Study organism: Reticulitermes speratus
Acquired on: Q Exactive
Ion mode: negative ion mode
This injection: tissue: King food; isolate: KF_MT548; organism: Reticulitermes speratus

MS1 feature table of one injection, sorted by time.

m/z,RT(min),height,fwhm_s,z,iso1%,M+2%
432.8227,31.86,8.0e4,6,-,-,-
416.8486,31.86,6.2e4,6,-,-,-
518.2393,31.86,6.2e4,6,-,-,-
338.8608,31.86,5.7e4,7,-,-,-
323.9987,31.86,5.2e4,7,-,-,-
367.9087,31.86,5.0e4,7,-,-,-
428.8412,31.86,4.9e4,416,-,-,-
309.8583,31.86,4.9e4,7,-,-,-
232.9325,31.86,4.6e4,7,-,-,-
257.9203,31.86,4.5e4,7,-,-,-
273.8946,31.86,4.3e4,7,-,-,-
596.7616,31.86,4.3e4,9,-,-,-
487.8137,31.86,3.8e4,42,-,-,-
225.8979,31.86,3.8e4,7,-,-,-
571.7753,31.86,3.5e4,9,-,-,-
239.9504,31.86,3.3e4,7,-,-,-
535.3055,31.86,3.3e4,6,-,-,-
229.9381,31.86,3.3e4,9,-,-,-
342.0094,31.86,3.2e4,7,-,-,-
504.8054,31.86,3.1e4,11,-,-,-
428.8280,31.86,3.1e4,9,-,-,-
252.9175,31.86,3.1e4,7,-,-,-
306.8608,31.86,3.0e4,10,-,-,-
520.7799,31.86,2.9e4,7,-,-,-
419.9876,31.86,2.9e4,7,-,-,-
514.7969,31.86,2.9e4,11,-,-,-
299.9618,31.86,2.8e4,7,-,-,-
517.8387,31.86,2.7e4,48,-,-,-
326.1897,31.86,2.5e4,7,-,-,-
826.5665,31.86,2.3e4,10,-,-,-
558.8007,31.86,2.3e4,12,-,-,-
396.8918,31.86,2.1e4,14,-,-,-
377.8469,31.86,2.1e4,9,-,-,-
412.8545,31.86,2.0e4,14,-,-,-
349.8695,31.86,2.0e4,6,-,-,-
384.0568,31.86,1.9e4,7,-,-,-
425.8448,31.86,1.8e4,34,-,-,-
227.8952,31.86,1.8e4,14,-,-,-
523.7793,31.86,1.8e4,8,-,-,-
237.9313,31.86,1.8e4,9,-,-,-
317.8931,31.86,1.7e4,9,-,-,-
313.9702,31.86,1.6e4,7,-,-,-
474.8352,31.86,1.6e4,6,-,-,-
316.8955,31.86,1.6e4,12,-,-,-
233.9474,31.86,1.5e4,11,-,-,-
336.8609,31.86,1.5e4,16,-,-,-
588.7682,31.86,1.5e4,11,-,-,-
383.8600,31.86,1.4e4,10,-,-,-
344.8669,31.86,1.3e4,10,-,-,-
467.3174,31.90,5.5e4,10,1,23,-
451.3435,31.90,5.3e4,8,1,24,-
547.1585,32.00,8.7e3,52,-,-,-
750.5338,32.08,1.0e4,10,-,-,-
501.8642,32.08,8.7e3,56,-,-,-
348.8613,32.10,6.4e4,7,-,-,-
509.8015,32.10,4.3e4,10,-,-,-
390.8727,32.10,4.1e4,7,-,-,-
432.8233,32.10,3.3e4,9,-,-,-
366.9079,32.10,3.1e4,7,-,-,-
416.8488,32.10,2.9e4,9,-,-,-
500.8088,32.10,9.7e3,15,-,-,-
831.5329,32.16,2.8e4,13,1,42,-
815.5582,32.16,2.3e4,12,-,-,-
762.5141,32.16,1.5e4,9,1,65,-
534.7942,32.16,1.2e4,44,-,-,-
307.8574,32.36,7.4e4,8,-,-,-
362.8776,32.36,7.0e4,10,-,-,-
309.8581,32.36,6.9e4,6,-,-,-
518.2400,32.36,6.4e4,8,-,-,-
738.5134,32.36,5.4e4,8,1,26,-
257.9201,32.36,5.3e4,8,-,-,-
323.9987,32.36,5.1e4,8,-,-,-
306.8609,32.36,5.1e4,12,-,-,-
432.8229,32.36,5.0e4,6,-,-,-
367.9091,32.36,4.9e4,8,-,-,-
239.9501,32.36,4.5e4,8,-,-,-
340.8633,32.36,4.1e4,12,-,-,-
505.8061,32.36,3.9e4,6,-,-,-
232.9321,32.36,3.8e4,8,-,-,-
416.8487,32.36,3.7e4,8,-,-,-
504.8056,32.36,3.7e4,8,-,-,-
236.9303,32.36,3.7e4,8,-,-,-
225.8979,32.36,3.4e4,8,-,-,-
430.8374,32.36,3.4e4,10,-,-,-
596.7607,32.36,3.3e4,6,-,-,-
252.9174,32.36,3.2e4,8,-,-,-
328.9058,32.36,3.1e4,10,-,-,-
377.8462,32.36,2.8e4,10,-,-,-
264.0317,32.36,2.7e4,10,-,-,-
273.8945,32.36,2.7e4,10,-,-,-
553.4876,32.36,2.6e4,11,-,-,-
276.8916,32.36,2.6e4,10,-,-,-
341.8822,32.36,2.4e4,19,-,-,-
459.8075,32.36,2.0e4,13,-,-,-
572.7937,32.36,1.9e4,10,-,-,-
572.7719,32.36,1.7e4,6,-,-,-
664.7516,32.36,1.7e4,15,-,-,-
414.8635,32.36,1.7e4,26,-,-,-
508.2105,32.36,1.7e4,13,-,-,-
384.0570,32.36,1.7e4,10,-,-,-
325.9083,32.36,1.7e4,12,-,-,-
251.9834,32.36,1.6e4,10,-,-,-
514.7995,32.36,1.6e4,8,-,-,-
621.4102,32.36,1.6e4,30,-,-,-
241.9471,32.36,1.6e4,13,-,-,-
233.9367,32.36,1.5e4,10,-,-,-
227.8949,32.36,1.5e4,8,-,-,-
376.8932,32.36,1.4e4,18,-,-,-
627.7698,32.36,1.3e4,17,-,-,-
377.9401,32.36,1.3e4,8,-,-,-
775.7393,32.36,1.2e4,9,-,-,-
383.8603,32.36,1.2e4,19,-,-,-
317.8926,32.36,1.1e4,14,-,-,-
289.8869,32.36,1.1e4,10,-,-,-
371.0065,32.36,1.0e4,19,-,-,-
275.8812,32.36,1.0e4,30,-,-,-
300.9214,32.36,9.7e3,10,-,-,-
330.9008,32.36,9.5e3,30,-,-,-
493.8306,32.36,8.8e3,10,-,-,-
435.8966,32.36,8.5e3,46,-,-,-
317.8820,32.36,8.5e3,17,-,-,-
221.9837,32.36,8.0e3,41,-,-,-
336.8605,32.39,5.7e4,6,-,-,-
296.9994,32.39,3.2e4,1643,-,-,-
274.8914,32.39,2.9e4,13,-,-,-
520.7786,32.39,2.8e4,12,-,-,-
508.7842,32.39,2.2e4,8,-,-,-
488.8121,32.39,2.1e4,8,-,-,-
490.8133,32.39,2.1e4,9,-,-,-
262.9129,32.39,2.1e4,10,-,-,-
306.9109,32.39,2.0e4,8,-,-,-
348.8717,32.39,1.9e4,6,-,-,-
304.9102,32.39,1.9e4,11,-,-,-
229.9379,32.39,1.7e4,8,-,-,-
375.8454,32.39,1.7e4,23,-,-,-
428.8286,32.39,1.6e4,11,-,-,-
391.8193,32.39,1.4e4,9,-,-,-
233.1036,32.39,9.3e3,23,-,-,-
228.9914,32.39,8.0e3,13,-,-,-
776.5499,32.48,1.6e4,28,1,47,-
554.4838,32.51,1.3e4,10,-,-,-
623.4074,32.51,9.2e3,26,-,-,-
294.9548,32.60,1.6e4,745,-,-,-
348.8615,32.65,3.7e4,6,-,-,-
366.9075,32.65,2.0e4,8,-,-,-
504.7835,32.65,1.8e4,6,-,-,-
727.4857,32.73,1.6e4,12,1,45,-
711.5114,32.76,1.5e4,14,1,32,-
861.5559,32.76,8.7e3,7,-,-,-
553.4874,32.82,2.4e4,7,1,29,-
506.7920,32.91,1.0e4,21,-,-,-
826.5657,32.96,2.4e4,8,1,41,-
688.4973,32.99,1.6e4,12,1,44,-
885.5554,32.99,8.8e3,8,-,-,-
568.7759,33.10,3.7e4,13,-,-,-
503.7850,33.10,3.3e4,10,-,-,-
525.8115,33.10,2.5e4,19,-,-,-
586.7462,33.10,2.3e4,13,-,-,-
582.7503,33.10,2.2e4,19,-,-,-
549.7517,33.10,2.0e4,13,-,-,-
515.7900,33.10,2.0e4,11,-,-,-
623.7535,33.10,1.9e4,13,-,-,-
540.7923,33.10,1.8e4,19,-,-,-
652.7378,33.10,1.7e4,15,-,-,-
537.7957,33.10,1.6e4,19,-,-,-
441.7894,33.10,1.6e4,19,-,-,-
802.5656,33.16,4.3e4,13,1,61,14
539.7906,33.19,8.3e4,17,-,-,-
529.8056,33.19,8.2e4,15,1,18,-
467.7886,33.19,6.8e4,15,-,-,-
496.7926,33.19,6.7e4,15,1,48,-
465.7894,33.19,6.6e4,15,-,-,-
553.7459,33.19,5.5e4,19,-,-,-
348.8613,33.19,5.5e4,8,-,-,-
366.9075,33.19,5.2e4,9,-,-,-
553.8429,33.19,4.8e4,19,-,-,-
584.7502,33.19,4.7e4,15,-,-,-
507.8008,33.19,4.7e4,15,1,29,65
436.8175,33.19,4.2e4,8,-,-,-
504.7825,33.19,3.4e4,15,-,-,-
390.8726,33.19,3.4e4,8,1,18,-
555.8422,33.19,3.1e4,10,-,-,-
463.7712,33.19,2.8e4,10,-,-,-
537.7724,33.19,2.7e4,19,-,-,-
432.8229,33.19,2.6e4,9,-,-,-
416.8489,33.19,2.5e4,8,-,-,-
350.8602,33.19,2.3e4,13,-,-,-
533.7786,33.19,2.3e4,19,-,-,-
595.7579,33.19,2.1e4,19,-,-,-
479.7453,33.19,1.9e4,10,-,-,-
566.7755,33.19,1.9e4,10,-,-,-
494.7934,33.19,1.6e4,15,-,-,-
607.7783,33.19,1.5e4,19,-,-,-
650.7379,33.19,1.3e4,19,-,-,-
787.5379,33.19,1.2e4,10,-,-,-
535.7960,33.19,1.1e4,13,-,-,-
306.8606,33.19,1.1e4,21,-,-,-
505.8057,33.19,1.1e4,19,-,-,-
335.8639,33.19,1.0e4,22,-,-,-
591.7661,33.19,8.4e3,22,-,-,-
852.5811,33.29,2.9e4,14,1,45,-
348.8615,33.32,3.7e4,7,-,-,-
1025.2588,33.35,1.3e4,7,-,-,-
481.3334,33.35,1.3e4,7,-,-,-
465.3591,33.35,1.2e4,9,-,-,-
1027.2569,33.35,1.2e4,9,-,-,-
848.4915,33.38,8.5e3,7,-,-,-
912.5437,33.50,2.1e4,10,1,49,-
896.5684,33.50,1.4e4,8,-,-,-
657.5390,33.50,1.2e4,8,-,-,-
786.5346,33.53,2.5e4,10,-,-,-
738.5132,33.53,1.4e4,8,-,-,-
773.5872,33.53,1.2e4,12,-,-,-
500.7879,33.58,8.1e4,6,-,-,-
348.8612,33.61,1.6e4,7,-,-,-
558.8038,33.64,8.2e3,12,-,-,-
411.0099,33.67,8.1e3,35,-,-,-
714.5126,33.70,3.6e4,11,1,42,-
422.8431,33.73,8.0e3,66,-,-,-
848.4907,33.84,1.3e4,10,1,68,-
832.5170,33.86,1.1e4,12,-,-,-
507.8011,33.89,5.1e4,5,-,-,-
390.8725,33.89,4.6e4,7,-,-,-
509.8007,33.89,2.8e4,5,-,-,-
420.8429,33.89,2.7e4,15,-,-,-
366.9075,33.89,2.6e4,19,-,-,-
348.8610,33.89,2.4e4,7,-,-,-
416.8487,33.89,2.3e4,7,-,-,-
432.8229,33.89,2.2e4,15,-,-,-
355.1019,33.94,8.0e3,50,-,-,-
824.4906,34.05,6.8e4,10,-,-,-
808.5169,34.05,5.7e4,10,1,55,-
892.4784,34.05,2.9e4,10,1,38,-
908.4524,34.05,1.5e4,11,-,-,-
876.5042,34.05,1.2e4,10,-,-,-
669.5388,34.08,1.3e4,11,1,48,-
580.4983,34.08,1.2e4,6,-,-,-
776.6062,34.08,9.8e3,8,-,-,-
518.2398,34.08,8.3e3,20,-,-,-
576.7764,34.11,8.4e3,10,-,-,-
354.8542,34.16,1.3e4,101,-,-,-
736.7603,34.16,1.2e4,50,-,-,-
502.7829,34.18,6.1e4,9,-,-,-
496.7924,34.18,2.8e4,8,-,-,-
584.7499,34.18,2.0e4,11,-,-,-
582.7517,34.18,1.1e4,13,-,-,-
563.1321,34.20,8.2e3,65,-,-,-
501.7900,34.25,2.4e4,9,-,-,-
348.8614,34.25,2.3e4,11,-,-,-
529.8060,34.25,1.4e4,11,-,-,-
568.7765,34.25,1.3e4,13,-,-,-
540.7915,34.25,1.1e4,15,-,-,-
479.7453,34.25,9.9e3,11,-,-,-
670.7710,34.25,8.0e3,67,-,-,-
375.8454,34.31,8.2e3,15,-,-,-
535.8110,34.34,9.1e3,47,-,-,-
730.7416,34.34,8.2e3,50,-,-,-
775.6023,34.40,5.2e4,23,1,48,17
778.5662,34.43,2.9e4,14,1,49,-
838.6027,34.51,1.0e4,10,-,-,-
859.5651,34.51,9.9e3,17,-,-,-
654.7966,34.51,9.2e3,51,-,-,-
242.9396,34.54,9.7e3,48,-,-,-
488.8120,34.59,1.2e4,13,-,-,-
226.9668,34.62,3.5e4,545,-,-,-
552.8617,34.62,1.7e4,45,-,-,-
479.3748,34.66,2.1e4,9,-,-,-
956.5302,34.66,1.2e4,12,-,-,-
390.8726,34.69,7.9e4,8,-,-,-
509.8004,34.69,7.8e4,12,-,-,-
366.9075,34.69,6.1e4,8,-,-,-
420.8431,34.69,5.6e4,10,-,-,-
432.8228,34.69,4.2e4,8,-,-,-
323.9986,34.69,4.0e4,20,-,-,-
504.7824,34.69,3.9e4,12,-,-,-
350.8599,34.69,3.1e4,6,-,-,-
888.5431,34.69,2.2e4,14,1,49,-
505.8055,34.69,2.1e4,14,-,-,-
504.8052,34.69,2.1e4,17,-,-,-
520.7790,34.69,1.9e4,12,-,-,-
281.9514,34.69,1.8e4,23,-,-,-
484.8370,34.69,1.8e4,14,-,-,-
384.0568,34.69,1.4e4,14,-,-,-
385.8814,34.69,1.4e4,21,-,-,-
596.7619,34.69,1.3e4,14,-,-,-
309.8580,34.69,1.2e4,10,-,-,-
500.8089,34.69,1.2e4,12,-,-,-
458.8603,34.69,8.6e3,23,-,-,-
568.7757,34.72,8.1e4,10,-,-,-
348.8612,34.72,5.8e4,10,-,-,-
652.7379,34.72,4.1e4,10,-,-,-
436.8176,34.72,4.0e4,8,-,-,-
566.7767,34.72,2.6e4,12,-,-,-
416.8489,34.72,2.4e4,10,-,-,-
872.5702,34.72,2.2e4,17,-,-,-
341.8822,34.72,1.8e4,12,-,-,-
450.8694,34.72,9.4e3,16,-,-,-
435.8969,34.72,9.2e3,14,-,-,-
325.9082,34.72,8.7e3,39,-,-,-
278.8872,34.72,8.5e3,17,-,-,-
748.5334,34.91,7.5e4,7,1,43,-
671.5543,34.91,7.2e4,7,1,50,-
788.5503,34.91,3.5e4,21,1,50,-
698.7932,34.91,1.1e4,42,-,-,-
424.8287,34.91,8.0e3,40,-,-,-
582.5142,35.04,5.7e4,9,1,35,-
898.5846,35.04,2.2e4,9,-,-,-
914.5590,35.04,2.0e4,14,1,46,-
507.8009,35.10,7.3e4,16,-,-,-
348.8615,35.10,6.1e4,8,-,-,-
498.7905,35.10,5.6e4,10,-,-,-
432.8231,35.10,5.3e4,8,-,-,-
509.8013,35.10,4.7e4,12,-,-,-
436.8175,35.10,4.6e4,8,-,-,-
366.9074,35.10,4.4e4,12,-,-,-
420.8431,35.10,4.1e4,8,-,-,-
416.8486,35.10,3.5e4,8,-,-,-
504.8052,35.10,3.1e4,8,-,-,-
428.8283,35.10,2.4e4,14,-,-,-
588.7684,35.10,1.7e4,8,-,-,-
484.8363,35.10,1.6e4,16,-,-,-
384.8841,35.10,1.4e4,11,-,-,-
596.7611,35.10,1.4e4,8,-,-,-
514.8004,35.10,1.4e4,10,-,-,-
360.8831,35.10,1.1e4,9,-,-,-
384.8620,35.10,9.0e3,30,-,-,-
316.8956,35.10,8.4e3,7,-,-,-
519.8587,35.10,8.3e3,21,-,-,-
818.5371,35.18,8.5e3,11,-,-,-
854.5977,35.21,3.1e4,8,1,56,-
784.5164,35.21,1.5e4,11,-,-,-
800.4908,35.24,1.3e4,13,-,-,-
390.8724,35.30,2.3e4,9,-,-,-
366.9076,35.30,2.0e4,9,-,-,-
509.8027,35.30,1.6e4,11,-,-,-
830.5966,35.36,4.5e4,9,1,66,-
810.5102,35.36,3.3e4,7,-,-,-
794.5370,35.36,2.7e4,7,-,-,-
555.8418,35.46,1.1e4,8,-,-,-
637.7084,35.46,9.0e3,15,-,-,-
910.4671,35.55,1.0e4,9,1,74,-
826.5065,35.59,6.3e4,12,1,44,17
810.5323,35.59,5.4e4,12,1,48,17
894.4946,35.59,2.2e4,9,-,-,-
878.5202,35.59,9.1e3,7,-,-,-
581.5303,35.68,4.3e4,11,1,55,-
539.7904,35.68,2.3e4,8,-,-,-
334.9217,35.68,8.0e3,75,-,-,-
492.8165,35.72,8.0e3,86,-,-,-
850.5058,35.74,1.7e4,7,1,38,-
288.9377,35.74,8.1e3,47,-,-,-
466.8058,35.77,1.0e4,20,-,-,-
500.7878,35.80,6.9e4,12,-,-,-
352.8559,35.80,5.9e4,7,-,-,-
557.8368,35.80,5.4e4,17,-,-,-
498.7887,35.80,2.6e4,10,-,-,-
348.8611,35.80,2.4e4,7,-,-,-
390.8724,35.80,2.1e4,7,-,-,-
826.5061,35.92,2.8e4,7,1,55,-
810.5326,35.92,2.3e4,8,1,44,-
790.6023,35.97,2.5e4,18,1,46,-
523.8529,36.10,1.7e4,52,-,-,-
432.8229,36.10,1.7e4,10,-,-,-
617.7740,36.10,1.3e4,48,-,-,-
417.8893,36.10,1.1e4,17,-,-,-
471.8393,36.14,6.0e4,1115,-,-,-
352.8556,36.14,4.2e4,9,-,-,-
533.8134,36.14,2.3e4,50,-,-,-
546.8432,36.14,2.0e4,62,-,-,-
736.7604,36.14,1.8e4,43,-,-,-
348.8615,36.14,1.7e4,18,-,-,-
586.8082,36.14,1.6e4,71,-,-,-
607.8159,36.14,1.2e4,65,-,-,-
588.7675,36.14,9.9e3,9,-,-,-
704.8119,36.14,9.5e3,20,-,-,-
392.9245,36.14,8.6e3,28,-,-,-
584.8098,36.16,6.3e4,93,-,-,-
568.8358,36.16,5.3e4,86,-,-,-
557.8375,36.16,4.4e4,11,-,-,-
652.7980,36.16,3.1e4,78,-,-,-
684.7460,36.16,2.0e4,77,-,-,-
602.7822,36.16,1.8e4,52,-,-,-
646.7804,36.16,1.5e4,33,-,-,-
459.8424,36.16,1.4e4,50,-,-,-
601.8009,36.16,1.3e4,36,-,-,-
486.8723,36.16,1.2e4,36,-,-,-
820.7225,36.16,1.0e4,41,-,-,-
411.8828,36.16,9.3e3,52,-,-,-
658.7448,36.16,9.3e3,20,-,-,-
446.9055,36.16,9.1e3,78,-,-,-
836.6972,36.16,8.6e3,57,-,-,-
636.8242,36.20,2.2e4,46,-,-,-
720.7863,36.20,1.8e4,27,-,-,-
639.7640,36.20,1.2e4,49,-,-,-
424.8288,36.20,1.1e4,48,-,-,-
685.7617,36.23,9.2e3,60,-,-,-
310.9292,36.29,2.2e4,589,-,-,-
623.7896,36.29,1.9e4,53,-,-,-
752.7347,36.29,1.8e4,32,-,-,-
506.7919,36.29,1.6e4,45,-,-,-
